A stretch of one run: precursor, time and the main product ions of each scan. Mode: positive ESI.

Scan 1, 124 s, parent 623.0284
strong (>30%): 227.931 245.936 623.029
medium (5-30%): 125.991 243.941 244.927 246.920 254.889 267.940 292.919 309.950 331.952 393.978 413.973 415.966 475.990 478.003 558.013

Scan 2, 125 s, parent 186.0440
strong (>30%): 84.959
medium (5-30%): 75.954 80.944 88.951 98.976 102.974 115.963 116.969 123.117 124.966 125.986 135.052 139.988 142.129 143.986 162.009 163.026 168.111

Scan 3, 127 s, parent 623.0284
strong (>30%): 185.946 227.925 228.905 229.919 243.941 244.926 245.938 246.921 247.926 265.941 269.930 287.941 289.946 290.931 393.978
medium (5-30%): 152.980 241.948 329.959

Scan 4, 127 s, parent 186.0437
strong (>30%): 84.958
medium (5-30%): 90.946 116.951 118.967 122.101 125.985 131.974 139.984 143.993 153.014 155.072 159.971 165.007 167.106 179.980 181.038 181.913 181.948

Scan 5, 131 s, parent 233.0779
strong (>30%): 84.959 125.987 233.076
medium (5-30%): 100.992 105.033 134.013 136.954 144.957 144.989 145.017 146.989 155.019 155.106 162.971 163.025 172.992 181.037 197.010

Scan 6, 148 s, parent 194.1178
strong (>30%): 135.042 194.115
medium (5-30%): 105.034 107.048 113.961 118.997 130.941 136.050 138.053 147.000 149.082
weak (<5%): 98.987 102.944 152.955 164.983 170.965 172.973 183.008

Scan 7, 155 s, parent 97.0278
strong (>30%): 87.004
medium (5-30%): 86.004 88.022

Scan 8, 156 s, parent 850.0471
strong (>30%): 807.997 809.008
medium (5-30%): 155.976 167.936 232.922 247.931 288.988 320.928 432.932 494.822 543.977 580.289 675.983 694.000 704.737 807.921 809.995 850.044

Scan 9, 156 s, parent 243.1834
strong (>30%): 102.091 105.033 123.114 193.137 243.181
medium (5-30%): 81.072 85.067 118.981 145.048 157.013 159.967 185.082 185.987 199.065 200.059 202.106 215.161 219.011

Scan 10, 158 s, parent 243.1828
strong (>30%): 102.090 123.117 243.181
medium (5-30%): 81.068 84.959 105.032 124.118 128.105 140.984 141.958 157.016 168.014 177.985 184.168 185.183 215.150 230.945 231.028

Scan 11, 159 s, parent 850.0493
strong (>30%): 807.997
medium (5-30%): 187.939 227.926 228.908 244.931 248.915 299.291 299.924 308.961 320.931 370.971 431.952 439.322 488.976 675.984 701.030 808.995 810.008

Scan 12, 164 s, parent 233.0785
strong (>30%): 233.077
medium (5-30%): 102.971 105.034 108.884 112.024 125.989 131.952 143.999 149.934 162.971 163.028 175.072 178.996 197.012 201.987 214.055 214.975 216.157

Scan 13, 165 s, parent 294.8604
strong (>30%): 102.091 202.110
medium (5-30%): 79.052 81.068 84.081 99.042 123.080 123.121 143.090 145.051 158.928 159.064 164.075 184.137 217.085 239.017 245.147 279.794

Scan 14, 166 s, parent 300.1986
strong (>30%): 99.045 102.091 123.117 159.066 193.138 202.109 216.123 300.201
medium (5-30%): 81.070 96.080 141.087 173.117 206.145 210.939 219.061 221.026 229.016 236.068

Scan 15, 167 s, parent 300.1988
strong (>30%): 123.116 193.139
medium (5-30%): 84.958 102.091 119.086 124.087 145.098 153.926 156.891 159.067 163.075 169.016 201.010 230.079 234.181 276.908 298.208 300.197

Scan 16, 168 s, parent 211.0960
strong (>30%): 105.033 149.060
medium (5-30%): 84.959 86.097 94.072 99.041 106.032 111.967 123.068 131.007 150.065 157.016 179.000 192.123
weak (<5%): 124.976

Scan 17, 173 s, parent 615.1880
strong (>30%): 337.106
medium (5-30%): 301.073 338.112 339.111 613.344
weak (<5%): 302.082 337.049

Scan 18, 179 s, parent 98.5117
strong (>30%): 87.005
medium (5-30%): 82.995 96.006
weak (<5%): 82.057

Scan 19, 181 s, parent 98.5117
strong (>30%): 87.005 96.008
medium (5-30%): 85.928

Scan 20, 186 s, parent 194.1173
strong (>30%): 194.116
medium (5-30%): 107.050 107.085 119.000 128.990 135.049 136.005 136.075 146.042 150.051 151.977 160.992 168.947 177.166 179.005 188.060 188.993 191.021

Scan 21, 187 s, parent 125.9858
strong (>30%): 84.959
medium (5-30%): 108.045 109.062 110.060 124.022

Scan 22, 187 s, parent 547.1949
strong (>30%): 337.106
medium (5-30%): 233.081 338.107 498.496

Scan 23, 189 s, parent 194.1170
strong (>30%): 194.116
medium (5-30%): 92.987 107.048 109.068 134.112 135.045 137.061 144.060 147.059 165.069 168.983 170.956 171.010 171.977 175.988 177.021 183.016
weak (<5%): 172.954

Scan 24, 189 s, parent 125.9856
strong (>30%): 84.958
medium (5-30%): 81.066 84.043 100.942 108.042

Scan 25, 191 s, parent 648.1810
strong (>30%): 333.063 337.106
medium (5-30%): 334.067 335.060 338.110

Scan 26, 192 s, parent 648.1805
strong (>30%): 333.064 337.105
medium (5-30%): 334.063 335.063 336.072 338.111

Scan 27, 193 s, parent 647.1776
strong (>30%): 333.063 337.105
medium (5-30%): 105.033 334.068 338.113
weak (<5%): 130.884 247.128 346.010 384.889

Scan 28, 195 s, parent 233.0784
strong (>30%): 233.077
medium (5-30%): 105.034 145.020 193.036 197.009 201.061 201.104 211.065 215.022 221.008
weak (<5%): 132.925 152.014 152.953 165.035 167.057 179.001 190.979 193.926

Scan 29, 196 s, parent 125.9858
strong (>30%): 84.959
medium (5-30%): 75.032

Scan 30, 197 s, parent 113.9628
strong (>30%): 90.949 113.962
medium (5-30%): 79.017 82.018 100.940 105.018

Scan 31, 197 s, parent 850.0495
strong (>30%): 807.997
medium (5-30%): 106.034 160.991 178.999 233.003 247.935 299.925 317.929 343.018 365.909 454.437 503.690 503.975 663.863 675.986 680.892 809.006 850.043

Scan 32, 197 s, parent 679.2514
strong (>30%): 337.104 365.138
medium (5-30%): 134.922 179.004 210.917 215.033 266.850 285.067 285.104 338.105 339.111 366.141 407.066 432.945 439.996 471.098 534.998 557.053

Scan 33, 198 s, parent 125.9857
strong (>30%): 84.959
medium (5-30%): 81.068 82.064 84.080 108.043
weak (<5%): 108.080

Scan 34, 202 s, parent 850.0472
strong (>30%): 808.001
medium (5-30%): 149.947 228.907 245.939 246.921 808.993 850.045
weak (<5%): 208.931 212.921 216.872 216.965 227.932 248.911 281.113 299.909 501.974 807.931

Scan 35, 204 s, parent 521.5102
strong (>30%): 149.056 229.928 442.485 451.491 452.001 498.493 498.994 507.497 508.003
medium (5-30%): 176.941 277.972 287.068 337.113 337.980 407.061 420.982 451.952 460.498

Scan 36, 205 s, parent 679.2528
strong (>30%): 337.103 365.136
medium (5-30%): 118.990 131.002 162.996 211.133 216.074 232.075 338.109 366.150 422.983 439.138 490.569 512.665 529.026 564.532 623.135 670.916

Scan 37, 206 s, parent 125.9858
strong (>30%): 84.959
medium (5-30%): 75.025 80.062 83.005 84.046 84.979 88.023 93.021 97.987 98.061 105.034 110.977 112.967 115.999 116.982 121.016

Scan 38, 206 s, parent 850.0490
strong (>30%): 807.997
medium (5-30%): 176.988 210.921 212.915 226.810 227.924 245.936 254.966 376.073 443.837 540.946 543.960 563.924 563.961 675.979 695.997 809.009 810.017

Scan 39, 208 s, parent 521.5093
strong (>30%): 395.487 451.491 498.494 507.496
medium (5-30%): 157.049 160.989 169.162 174.910 183.033 216.947 345.063 363.866 389.106 442.479 461.112 480.451 505.013 507.992

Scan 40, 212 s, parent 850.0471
strong (>30%): 808.006
medium (5-30%): 129.102 141.067 155.007 212.911 227.929 229.920 243.940 248.914 280.836 299.932 319.941 320.914 342.775 342.924 655.983 675.978 809.008

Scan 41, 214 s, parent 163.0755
strong (>30%): 105.034 163.074
medium (5-30%): 77.038 84.959 85.015 100.990 106.039 107.087 108.018 116.969 127.096 137.054 140.043 140.983 141.003 146.062 151.068 157.998

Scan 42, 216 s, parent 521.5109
strong (>30%): 442.483 451.488 452.003 498.498 507.498
medium (5-30%): 84.957 183.019 197.010 310.908 337.098 339.968 386.478 404.498 416.500 421.118 425.004 498.993 509.492

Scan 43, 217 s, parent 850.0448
strong (>30%): 808.002
medium (5-30%): 233.977 244.919 245.939 256.015 359.948 429.948 662.552 675.982 808.992 850.044
weak (<5%): 179.002 219.079 356.909 394.907 405.229 411.965 482.507

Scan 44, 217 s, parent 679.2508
strong (>30%): 337.108 365.136 366.141
medium (5-30%): 181.090 213.054 222.961 275.201 312.046 319.066 326.890 338.101 382.992 389.061 407.947 511.068 521.957 530.986 545.356

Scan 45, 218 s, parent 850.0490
strong (>30%): 808.004
medium (5-30%): 164.959 175.994 197.008 216.948 225.929 229.988 232.967 234.965 236.959 245.936 250.916 299.928 320.915 523.955 544.000 675.955 809.009

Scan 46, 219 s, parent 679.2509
strong (>30%): 337.104 365.134
medium (5-30%): 115.960 149.060 175.036 179.002 195.052 199.949 217.071 290.035 338.101 353.036 428.033 433.101 471.011 530.594 532.988 557.993

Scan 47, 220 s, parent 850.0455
strong (>30%): 808.005 809.001
medium (5-30%): 228.912 243.941 245.937 246.917 247.933 299.926 319.074 391.950 523.625 563.956 583.982 655.978 675.985 695.002 809.626 850.049

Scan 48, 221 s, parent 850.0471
strong (>30%): 808.003
medium (5-30%): 184.945 484.515 675.964 696.002 805.028 808.996
weak (<5%): 184.967 227.910 254.972 329.056 337.946 369.002 432.947 477.115 543.964 619.478 721.887

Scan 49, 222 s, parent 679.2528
strong (>30%): 337.104 365.137 366.140
medium (5-30%): 184.006 197.011 232.059 237.878 320.943 335.051 367.140 386.864 392.958 403.022 404.911 421.494 428.876 438.051 584.236

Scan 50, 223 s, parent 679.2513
strong (>30%): 337.105 365.135
medium (5-30%): 87.042 102.068 153.023 160.987 174.881 213.866 242.891 277.133 280.066 293.951 338.107 339.111 363.179 366.144 507.277 637.528

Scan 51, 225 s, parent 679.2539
strong (>30%): 337.104 365.132
medium (5-30%): 109.038 165.090 182.916 219.062 231.896 248.839 338.106 366.135 407.056 481.496 532.325 532.970 545.008 546.517 578.016 618.910

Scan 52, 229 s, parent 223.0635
strong (>30%): 191.000 207.032 209.012 223.067
medium (5-30%): 105.035 106.035 113.965 152.023 155.017 169.980 191.028 192.000 192.122 192.999 195.053 197.977 198.953 210.016

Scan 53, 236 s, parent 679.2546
strong (>30%): 337.104 365.137
medium (5-30%): 88.114 176.044 178.998 247.097 273.184 285.752 291.965 324.950 333.676 338.108 364.959 365.097 366.142 409.058 497.015 652.839

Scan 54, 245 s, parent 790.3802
strong (>30%): 105.070 387.179 409.162
medium (5-30%): 121.064 267.124 388.188 410.166
weak (<5%): 106.073 404.215

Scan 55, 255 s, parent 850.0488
strong (>30%): 807.997 809.002
medium (5-30%): 175.988 178.998 196.973 244.918 245.940 246.924 248.922 315.971 319.944 337.111 655.964 665.269 675.991 693.992 792.729 809.998

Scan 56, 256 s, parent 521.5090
strong (>30%): 442.979 451.493 507.493
medium (5-30%): 104.110 106.947 117.069 227.936 271.077 288.824 335.978 337.107 395.486 395.986 419.945 433.010 442.491 442.685 460.517

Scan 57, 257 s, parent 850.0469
strong (>30%): 807.998
medium (5-30%): 129.093 167.937 225.932 227.926 236.953 245.932 262.876 299.927 351.121 523.947 563.972 661.013 675.984 714.085 724.764 807.885 808.988

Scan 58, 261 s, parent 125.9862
strong (>30%): 84.959
medium (5-30%): 118.966

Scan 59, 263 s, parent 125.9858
strong (>30%): 84.961
medium (5-30%): 100.990 102.964 106.944 108.044 110.026 114.044 116.929

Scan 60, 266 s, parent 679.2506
strong (>30%): 337.109 365.135
medium (5-30%): 123.043 137.028 179.003 216.065 242.945 308.922 338.107 366.142 381.216 385.035 399.025 407.074 421.956 424.938 481.741 540.496

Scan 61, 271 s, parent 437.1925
strong (>30%): 437.196
medium (5-30%): 98.978 178.999 200.936 207.906 215.021 233.085 239.082 266.910 285.069 301.005 318.943 343.121 369.030 381.158 390.090 393.004 421.240

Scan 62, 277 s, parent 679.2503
strong (>30%): 337.101 365.139
medium (5-30%): 85.066 116.908 139.006 224.834 247.953 268.921 272.829 310.985 338.115 364.963 366.142 367.144 407.048 438.979 465.088 633.161

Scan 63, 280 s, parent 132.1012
strong (>30%): 86.095
medium (5-30%): 90.900 132.098
weak (<5%): 113.964

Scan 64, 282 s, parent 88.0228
strong (>30%): 77.998 85.021 86.006
medium (5-30%): 77.003 78.999 81.942

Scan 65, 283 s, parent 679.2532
strong (>30%): 337.106 365.137
medium (5-30%): 75.004 105.033 138.971 149.058 160.992 227.056 228.945 240.835 336.321 338.093 346.054 356.884 364.800 366.136 410.098 436.876

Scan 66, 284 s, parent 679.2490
strong (>30%): 365.137
medium (5-30%): 105.035 179.001 228.895 257.004 281.987 313.096 337.108 338.110 364.820 366.144 418.083 425.198 471.095 508.557 578.021 615.997
weak (<5%): 340.114

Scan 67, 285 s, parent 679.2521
strong (>30%): 337.107 365.136 366.144
medium (5-30%): 167.937 229.946 231.055 241.840 266.854 323.150 338.108 348.040 349.157 361.090 365.070 396.888 410.945 478.970 487.893

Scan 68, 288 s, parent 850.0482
strong (>30%): 808.001
medium (5-30%): 151.007 193.991 212.911 226.913 227.927 245.935 247.931 272.913 293.067 319.938 337.948 561.371 563.976 675.993 763.893 809.007 850.045

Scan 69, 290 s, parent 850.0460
strong (>30%): 808.007
medium (5-30%): 195.004 225.926 228.912 245.939 246.926 254.079 283.053 319.931 334.071 359.936 402.943 543.961 563.968 581.952 610.052 675.981 809.026

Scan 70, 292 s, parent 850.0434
strong (>30%): 808.001
medium (5-30%): 227.923 232.919 297.927 299.925 308.998 339.924 357.955 422.995 423.681 651.486 672.095 676.003 686.008 809.009 850.047
weak (<5%): 310.848 451.963

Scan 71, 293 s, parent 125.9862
strong (>30%): 84.959
medium (5-30%): 75.945 86.955 90.940 95.025 98.958 102.967 116.964

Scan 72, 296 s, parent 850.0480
strong (>30%): 675.974 807.999
medium (5-30%): 131.958 227.927 228.913 232.925 236.957 245.934 247.934 248.914 298.953 316.932 319.932 328.965 655.991 676.991 809.012 850.059

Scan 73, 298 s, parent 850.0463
strong (>30%): 807.999
medium (5-30%): 183.950 185.947 228.912 245.932 248.916 300.933 320.915 389.944 451.949 480.027 543.957 563.969 635.945 655.971 675.969 809.003 831.497

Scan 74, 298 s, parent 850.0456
strong (>30%): 807.998
medium (5-30%): 136.040 210.915 216.861 237.947 245.933 248.920 277.816 288.010 299.925 337.949 451.947 563.966 675.980 747.145 807.866 809.009 846.908

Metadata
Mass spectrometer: maXis
Run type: blank
Title: CMI - UVA Fecal Metabolomics 10.11.2018
